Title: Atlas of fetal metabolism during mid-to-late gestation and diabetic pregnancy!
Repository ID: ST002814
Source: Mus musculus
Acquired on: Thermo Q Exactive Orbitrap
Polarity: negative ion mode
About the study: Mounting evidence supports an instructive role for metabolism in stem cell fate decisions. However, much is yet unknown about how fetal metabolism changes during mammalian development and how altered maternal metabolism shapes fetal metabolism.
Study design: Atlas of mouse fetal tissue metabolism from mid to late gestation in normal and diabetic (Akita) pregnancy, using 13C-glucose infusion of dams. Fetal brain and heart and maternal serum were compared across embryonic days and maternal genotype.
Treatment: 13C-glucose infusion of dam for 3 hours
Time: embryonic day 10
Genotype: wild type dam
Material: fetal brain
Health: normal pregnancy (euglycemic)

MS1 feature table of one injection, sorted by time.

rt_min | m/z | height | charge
10.61 | 442.016 | 1.3e5 | 1
10.61 | 85.028 | 1.2e5 | -
10.61 | 177.022 | 1.1e5 | -
10.61 | 507.938 | 8.8e4 | -
10.61 | 132.028 | 6.2e4 | -
10.61 | 252.965 | 6.0e4 | -
10.61 | 508.942 | 5.7e4 | -
10.61 | 253.466 | 5.6e4 | 2
10.61 | 520.905 | 3.4e4 | -
10.61 | 624.886 | 2.7e4 | 1
10.61 | 184.952 | 2.4e4 | -
10.61 | 254.990 | 2.3e4 | -
10.61 | 447.033 | 2.0e4 | -
10.61 | 495.449 | 1.9e4 | -
10.61 | 494.947 | 1.9e4 | -
10.61 | 496.452 | 1.9e4 | -
10.61 | 172.982 | 1.9e4 | -
10.61 | 323.028 | 1.8e4 | -
10.61 | 265.467 | 1.7e4 | -
10.61 | 542.888 | 1.4e4 | -
10.61 | 197.008 | 1.3e4 | -
10.61 | 221.181 | 9.7e3 | -
10.67 | 131.025 | 1.5e5 | -
10.67 | 112.011 | 8.9e4 | -
10.67 | 290.967 | 4.7e4 | -
10.67 | 526.908 | 4.3e4 | 1
10.67 | 360.023 | 4.2e4 | -
10.67 | 86.031 | 4.0e4 | -
10.67 | 111.019 | 3.7e4 | -
10.67 | 493.944 | 3.4e4 | -
10.67 | 300.950 | 3.1e4 | -
10.67 | 191.090 | 2.9e4 | -
10.67 | 178.025 | 2.9e4 | -
10.67 | 445.026 | 2.3e4 | -
10.67 | 542.927 | 2.1e4 | -
10.67 | 114.018 | 1.8e4 | -
10.67 | 240.976 | 1.4e4 | -
10.67 | 199.097 | 1.0e4 | -
10.73 | 294.993 | 9.8e4 | -
10.73 | 372.970 | 8.0e4 | 1
